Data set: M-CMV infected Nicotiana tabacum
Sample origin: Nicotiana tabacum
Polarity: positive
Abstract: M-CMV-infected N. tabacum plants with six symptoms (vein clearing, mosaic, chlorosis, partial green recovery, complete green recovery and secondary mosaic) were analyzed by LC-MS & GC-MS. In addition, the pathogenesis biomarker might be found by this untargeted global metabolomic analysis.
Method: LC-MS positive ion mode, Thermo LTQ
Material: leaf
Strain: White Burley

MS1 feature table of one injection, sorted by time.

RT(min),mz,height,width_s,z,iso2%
5.86,365.5,1.2e4,4,-,-
5.86,875.0,1.2e4,5,-,-
5.86,366.5,1.1e4,3,-,-
5.87,587.7,3.1e4,3,1,-
5.87,360.3,2.9e4,4,-,-
5.87,608.5,1.3e4,7,-,-
5.87,803.1,1.3e4,4,-,-
5.87,470.6,1.1e4,3,-,-
5.87,978.6,1.0e4,8,-,-
5.88,775.9,4.1e4,4,-,-
5.88,807.9,1.7e4,7,-,-
5.88,892.7,1.6e4,8,-,-
5.88,469.6,1.3e4,3,-,-
5.88,924.0,1.2e4,2,-,-
5.88,685.3,1.0e4,4,-,-
5.88,777.1,3.4e4,3,-,-
5.88,818.8,3.0e4,13,-,-
5.88,322.5,1.5e4,3,-,-
5.88,983.0,9.4e3,5,-,-
5.89,800.7,3.2e4,3,1,-
5.89,641.9,2.0e4,2,-,-
5.89,643.2,1.4e4,3,-,-
5.89,957.6,1.3e4,4,-,-
5.89,868.8,1.0e4,9,1,-
5.90,707.0,2.5e4,7,-,-
5.90,300.3,1.5e4,2,-,-
5.90,643.8,1.3e4,5,-,-
5.90,431.6,1.2e4,4,-,-
5.90,872.7,1.1e4,3,-,-
5.90,157.1,1.0e4,3,-,-
5.90,731.6,1.0e4,5,-,-
5.90,736.4,1.0e4,3,-,-
5.90,644.7,1.0e4,10,-,-
5.91,95.5,2.5e4,2,-,-
5.91,819.9,1.4e4,6,-,-
5.91,136.1,1.0e4,12,-,-
5.91,149.1,9.9e3,18,-,-
5.91,187.2,9.4e3,8,-,-
5.91,159.0,3.9e4,12,-,-
5.91,787.8,2.5e4,9,1,-
5.91,309.4,2.0e4,8,-,-
5.91,200.2,1.9e4,8,-,-
5.91,984.1,1.6e4,5,-,-
5.91,188.2,1.1e4,5,-,-
5.91,668.6,1.1e4,5,-,-
5.91,982.4,1.0e4,4,-,-
5.91,82.9,1.0e4,12,-,-
5.91,847.1,1.0e4,4,-,-
5.91,363.0,9.4e3,10,-,-
5.92,803.9,3.8e4,6,1,-
5.92,906.8,3.3e4,10,-,-
5.92,876.8,2.2e4,8,-,-
5.92,863.5,1.7e4,4,-,-
5.92,793.9,1.6e4,9,-,-
5.92,670.1,1.3e4,4,-,-
5.92,823.8,9.8e3,4,-,-
5.93,568.6,4.7e4,2,1,-
5.93,599.5,2.2e4,3,-,-
5.93,437.6,1.9e4,3,-,-
5.93,551.5,1.8e4,3,-,-
5.93,600.8,1.6e4,4,-,-
5.93,850.1,1.6e4,7,-,-
5.94,672.8,4.7e4,5,1,-
5.94,907.8,3.7e4,8,-,-
5.94,650.0,3.7e4,4,-,-
5.94,967.9,3.5e4,5,1,29
5.94,786.8,3.5e4,5,-,-
5.94,882.8,2.9e4,5,1,-
5.94,921.0,2.8e4,6,-,-
5.94,805.9,2.6e4,6,-,-
5.94,973.5,1.9e4,6,-,-
5.94,432.4,1.8e4,4,-,-
5.94,922.6,1.6e4,6,-,-
5.94,303.5,1.4e4,8,-,-
5.94,730.5,1.3e4,6,-,-
5.94,707.9,1.3e4,5,-,-
5.94,826.8,1.2e4,6,-,-
5.94,874.7,1.2e4,8,-,-
5.94,875.6,1.1e4,6,-,-
5.94,637.7,1.1e4,2,-,-
5.94,122.9,2.0e4,12,-,-
5.94,686.8,1.6e4,11,-,-
5.94,863.9,1.6e4,7,-,-
5.94,848.8,1.3e4,5,-,-
5.94,189.1,1.1e4,6,-,-
5.94,211.2,1.1e4,2,-,-
5.94,667.6,1.1e4,2,-,-
5.94,216.4,1.0e4,8,-,-
5.95,784.8,1.8e4,4,-,-
5.95,623.6,1.6e4,3,-,-
5.95,683.5,1.4e4,12,-,-
5.95,679.4,1.4e4,3,-,-
5.95,822.9,1.3e4,13,-,-
5.95,124.0,1.0e4,4,-,-
5.96,808.8,3.2e4,6,1,-
5.96,681.2,2.7e4,4,1,-
5.96,956.0,2.4e4,4,-,-
5.96,785.8,1.7e4,8,-,-
5.96,884.9,1.6e4,2,-,-
5.96,867.7,1.4e4,3,-,-
5.96,869.9,9.5e3,8,1,-
5.97,284.5,5.3e4,3,1,-
5.97,902.8,4.3e4,5,-,-
5.97,806.9,2.4e4,6,-,-
5.97,854.8,1.9e4,5,-,-
5.97,611.3,1.5e4,2,-,-
5.97,160.3,1.3e4,9,-,-
5.97,820.8,1.1e4,6,-,-
5.97,359.1,1.0e4,2,-,-
5.97,381.5,1.0e4,5,-,-
5.97,680.3,3.6e4,3,-,-
5.97,855.9,2.0e4,4,-,-
5.97,829.9,1.7e4,2,-,-
5.97,835.9,1.2e4,7,-,-
5.97,579.7,1.0e4,1,-,-
5.97,306.4,1.0e4,4,-,-
5.98,865.4,4.0e4,6,1,-
5.98,616.9,1.2e4,3,-,-
5.99,896.7,1.9e4,2,-,-
5.99,911.5,1.7e4,3,-,-
5.99,967.4,1.0e4,3,-,-
5.99,949.0,1.6e4,1,-,-
6.00,769.9,1.7e4,6,-,-
6.00,335.4,1.4e4,3,1,-
6.00,803.2,1.1e4,4,-,-
6.01,413.5,2.2e4,2,-,-
6.01,856.7,1.6e4,7,-,-
6.02,579.9,9.8e3,3,-,-
6.02,650.0,4.8e4,5,-,-
6.02,388.3,4.4e4,2,1,-
6.02,934.3,3.6e4,5,1,-
6.02,371.4,1.9e4,2,-,-
6.03,696.6,3.6e4,3,1,21
6.03,341.5,3.6e4,2,-,-
6.03,854.2,1.5e4,5,-,-
6.03,552.4,1.4e4,2,-,-
6.03,842.0,1.2e4,4,-,-
6.03,575.8,9.5e3,7,-,-
6.03,770.5,5.4e4,4,1,-
6.03,449.2,3.3e4,2,-,-
6.03,706.9,3.2e4,2,1,-
6.03,921.0,2.0e4,13,-,-
6.03,742.1,1.9e4,2,-,-
6.03,443.5,1.2e4,2,-,-
6.03,647.9,1.1e4,3,-,-
6.03,843.7,1.0e4,6,-,-
6.04,658.5,3.9e4,2,1,23
6.04,670.9,3.3e4,10,-,-
6.04,931.4,1.7e4,2,-,-
6.05,607.7,1.9e4,6,-,-
6.05,891.9,1.7e4,3,-,-
6.05,900.8,1.5e4,7,-,-
6.05,956.2,1.3e4,2,-,-
6.05,859.3,1.3e4,3,-,-
6.05,943.1,1.2e4,2,-,-
6.05,897.0,9.6e3,3,-,-
6.06,303.6,3.1e4,4,-,-
6.06,893.9,2.3e4,10,1,-
6.06,892.9,1.6e4,3,-,-
6.06,926.1,1.4e4,2,-,-
6.06,900.0,1.2e4,5,-,-
6.06,601.9,1.1e4,4,-,-
6.06,122.5,1.0e4,5,-,-
6.06,872.0,1.0e4,6,-,-
6.06,633.9,2.0e4,5,-,-
6.06,963.8,1.7e4,3,1,-
6.06,872.9,1.1e4,3,-,-
6.06,686.6,9.8e3,3,-,-
6.07,905.7,4.1e4,4,-,-
6.07,602.5,3.8e4,3,1,17
6.07,919.9,2.8e4,11,-,-
6.07,711.9,2.4e4,6,1,-
6.07,876.8,2.4e4,4,1,-
6.07,956.6,2.4e4,6,-,-
6.07,704.5,2.3e4,6,-,-
6.07,86.3,2.2e4,4,-,-
6.07,685.7,2.1e4,6,1,-
6.07,918.6,1.7e4,4,-,-
6.07,634.8,1.5e4,4,-,-
6.07,948.6,1.4e4,6,-,-
6.07,977.8,1.4e4,5,1,-
6.07,951.8,1.4e4,3,-,-
6.07,976.6,1.3e4,6,-,-
6.07,687.6,1.2e4,4,-,-
6.07,302.4,1.1e4,10,-,-
6.07,961.0,1.1e4,4,-,-
6.07,782.6,1.0e4,5,-,-
6.08,902.8,4.5e4,9,1,-
6.08,930.0,3.0e4,4,-,-
6.08,664.3,2.8e4,8,-,-
6.08,936.1,2.6e4,7,-,-
6.08,849.9,2.5e4,3,-,-
6.08,910.7,2.4e4,6,-,-
6.08,95.6,1.9e4,5,-,-
6.08,924.1,1.7e4,4,-,-
6.08,891.4,1.6e4,2,-,-
6.08,954.0,1.4e4,5,-,-
6.08,462.3,1.3e4,4,-,-
6.08,921.9,1.3e4,3,-,-
6.08,972.9,1.2e4,7,-,-
6.08,974.8,1.1e4,6,1,-
6.08,869.9,1.0e4,3,-,-
6.08,873.9,9.9e3,3,-,-
6.09,705.9,4.8e4,6,1,-
6.09,796.5,4.2e4,13,-,-
6.09,850.9,3.2e4,3,1,-
6.09,938.5,3.0e4,6,-,-
6.09,928.2,2.0e4,3,-,-
6.09,687.9,1.9e4,10,-,-
6.09,882.7,1.9e4,4,-,-
6.09,953.7,1.6e4,3,-,-
6.09,830.7,1.3e4,4,-,-
6.09,860.9,1.2e4,2,-,-
6.09,821.7,1.1e4,4,-,-
6.09,594.5,1.1e4,3,-,-
6.09,239.2,1.0e4,6,-,-
6.09,368.5,1.0e4,3,-,-
6.09,190.2,9.4e3,2,-,-
6.09,907.7,4.1e4,5,1,-
6.09,904.7,3.9e4,14,-,-
6.09,929.7,3.4e4,5,-,-
6.09,864.9,3.3e4,4,-,-
6.09,901.9,2.0e4,5,-,-
6.09,850.1,1.9e4,3,-,-
6.09,828.7,1.9e4,7,-,-
6.09,923.8,1.8e4,8,-,-
6.09,955.8,1.7e4,8,-,-
6.09,627.7,1.6e4,6,-,-
6.09,951.1,1.5e4,7,-,-
6.09,688.6,1.5e4,4,-,-
6.09,984.5,1.4e4,4,-,-
6.09,896.0,1.3e4,4,-,-
6.09,840.9,1.2e4,6,-,-
6.09,819.8,1.1e4,5,-,-
6.09,645.5,1.1e4,15,-,-
6.09,898.0,1.0e4,5,-,-
6.09,758.1,1.0e4,6,-,-
6.09,669.7,9.5e3,5,-,-
6.10,785.8,3.0e4,4,-,-
6.10,928.7,2.4e4,8,-,-
6.10,952.0,2.0e4,6,1,-
6.10,884.1,1.6e4,5,-,-
6.10,829.1,1.5e4,5,-,-
6.10,896.7,1.4e4,2,-,-
6.10,842.7,1.4e4,7,-,-
6.10,925.1,1.4e4,4,-,-
6.10,825.8,1.4e4,6,-,-
6.10,990.3,1.3e4,3,-,-
6.10,922.2,1.2e4,2,-,-
6.10,847.7,9.6e3,6,-,-
6.11,689.9,2.4e4,3,1,-
6.11,980.0,2.2e4,5,-,-
6.11,820.7,1.4e4,7,-,-
6.11,426.1,1.2e4,3,-,-
6.12,411.2,5.5e4,2,-,-
6.12,826.8,3.4e4,2,1,-
6.12,695.1,2.0e4,3,-,-
6.12,454.1,2.0e4,2,-,-
6.12,409.8,1.9e4,2,-,-
6.12,408.6,1.5e4,2,-,-
6.12,781.4,1.3e4,4,-,-
6.12,440.3,1.1e4,3,-,-
6.12,867.7,1.1e4,6,1,-
6.12,985.9,1.1e4,4,1,-
6.12,648.9,9.4e3,5,-,-
6.12,786.9,1.9e4,5,-,-
6.13,886.7,5.0e4,7,-,-
6.13,808.7,2.1e4,5,-,-
6.13,683.5,1.4e4,9,-,-
6.13,927.7,1.4e4,4,-,-
6.13,769.0,1.1e4,4,-,-
6.13,722.6,9.7e3,3,-,-
6.13,192.9,9.4e3,6,-,-
6.14,944.9,1.9e4,6,-,-
6.14,949.9,1.6e4,11,-,-
6.14,772.7,1.5e4,2,-,-
6.15,866.4,1.8e4,5,-,-
6.15,629.6,1.7e4,3,-,-
6.15,836.8,1.6e4,10,-,-
6.15,787.7,1.4e4,8,-,-
6.15,795.5,1.3e4,2,-,-
6.15,850.0,1.0e4,4,-,-
6.15,650.0,4.4e4,5,-,-
6.15,966.8,3.8e4,7,-,-
6.15,910.2,2.9e4,8,-,-
6.15,589.6,2.7e4,2,1,-
6.15,877.8,2.5e4,11,-,-
6.15,632.8,2.2e4,7,-,-
6.15,884.5,1.8e4,3,-,-
6.15,831.9,1.4e4,10,-,-
6.15,942.4,9.9e3,6,-,-
6.15,782.0,9.5e3,7,-,-
6.15,600.5,9.4e3,4,-,-
6.16,614.6,3.1e4,4,-,-
6.16,878.8,2.7e4,16,-,-
6.16,960.5,2.4e4,4,-,-
6.16,791.9,2.1e4,2,-,-
6.16,742.1,1.6e4,4,-,-
6.16,822.7,1.4e4,10,-,-
6.16,568.7,1.4e4,2,1,-
6.16,682.6,1.1e4,3,-,-
6.16,388.2,1.1e4,6,-,-
6.16,946.9,1.0e4,3,-,-
6.16,680.9,9.5e3,9,-,-
6.17,982.3,4.4e4,4,1,-
6.17,943.9,3.0e4,5,-,-
6.17,698.4,2.6e4,3,-,-
6.17,901.8,2.0e4,9,-,-
6.17,892.1,1.4e4,4,-,-
6.17,786.5,1.3e4,6,-,-
6.17,835.9,1.2e4,10,-,-
6.18,671.2,4.5e4,6,-,-
6.18,633.9,3.5e4,5,-,-
6.18,981.2,3.1e4,10,-,-
6.18,980.2,2.8e4,9,-,-
6.18,830.8,2.7e4,10,-,-
6.18,921.9,1.6e4,8,-,-
6.18,884.2,1.5e4,9,-,-
6.18,952.7,1.5e4,8,-,-
6.18,593.1,1.5e4,5,-,-
6.18,679.9,1.2e4,7,-,-
6.18,834.0,1.2e4,4,-,-
6.18,809.8,1.1e4,6,-,-
6.18,648.5,1.0e4,5,-,-
6.18,615.8,4.8e4,6,1,-
6.18,672.6,4.2e4,7,1,-
6.18,885.7,3.9e4,12,-,-
6.18,664.6,1.6e4,4,-,-
6.18,971.8,1.4e4,6,1,-
6.18,684.5,1.4e4,10,-,-
6.18,575.7,1.3e4,6,-,-
6.18,843.0,1.2e4,5,-,-
6.18,946.0,1.1e4,5,-,-
6.18,976.0,1.1e4,4,-,-
6.18,592.6,1.1e4,5,-,-
6.18,313.4,9.3e3,5,-,-
6.19,705.9,3.4e4,8,-,-
6.19,936.4,2.8e4,7,-,-
6.19,682.2,1.9e4,7,-,-
6.19,591.7,1.6e4,9,-,-
6.19,860.9,1.4e4,6,-,-
6.19,845.9,1.3e4,1,-,-
6.19,721.8,1.2e4,12,-,-
6.19,823.8,1.2e4,12,-,-
6.19,754.5,9.9e3,8,-,-
6.20,852.1,2.0e4,3,-,-
6.20,683.2,1.6e4,6,-,-
6.20,160.3,1.5e4,10,-,-
6.20,900.3,1.2e4,5,-,-
6.20,720.4,1.2e4,2,-,-
6.20,707.6,1.0e4,2,-,-
6.20,637.9,1.0e4,4,-,-
6.20,941.7,1.0e4,7,1,-
6.21,671.6,5.1e4,13,-,-
6.21,854.9,3.7e4,9,-,-
6.21,961.8,2.4e4,2,-,-
6.21,639.8,1.7e4,5,1,-
6.21,856.8,1.5e4,9,-,-
6.21,814.8,1.3e4,6,-,-
6.21,867.5,1.2e4,3,-,-
6.21,833.6,9.6e3,7,-,-
6.21,869.1,9.4e3,9,-,-
6.21,599.7,3.6e4,4,-,-
6.21,863.6,2.8e4,4,1,-
6.21,882.8,2.8e4,4,-,-
6.21,894.1,2.4e4,4,-,-
6.21,681.8,2.4e4,3,-,-
6.21,631.7,2.3e4,4,-,-
6.21,624.6,2.0e4,4,-,-
6.21,801.5,2.0e4,6,-,-
6.21,824.6,1.4e4,5,-,-
6.21,762.1,1.1e4,5,-,-
6.21,713.5,9.6e3,4,-,-
6.21,617.8,9.6e3,18,-,-
6.22,625.6,3.4e4,3,-,-
6.22,853.9,2.7e4,12,-,-
6.22,806.8,2.2e4,5,-,-
6.22,593.6,2.1e4,5,-,-
6.22,763.4,1.5e4,3,-,-
6.22,683.7,1.4e4,5,-,-
6.22,965.5,1.3e4,3,-,-
6.22,973.7,1.0e4,6,-,-
6.23,829.8,4.9e4,9,-,-
6.23,930.7,4.5e4,15,-,-
6.23,890.5,3.2e4,16,1,-
6.23,862.5,3.0e4,11,-,-
6.23,841.8,2.0e4,10,-,-
6.23,917.5,1.7e4,8,-,-
6.23,925.5,1.6e4,6,-,-
6.23,646.9,1.5e4,5,-,-
6.23,951.6,1.5e4,9,-,-
6.23,828.7,1.3e4,9,-,-
6.23,397.6,1.2e4,3,-,-
6.23,740.5,1.0e4,5,-,-
6.23,224.1,1.0e4,7,-,-
6.23,677.7,1.0e4,5,-,-
6.23,728.4,9.5e3,6,-,-
6.24,367.5,4.9e4,8,-,-
6.24,800.5,4.3e4,5,-,-
6.24,784.5,3.1e4,4,1,-
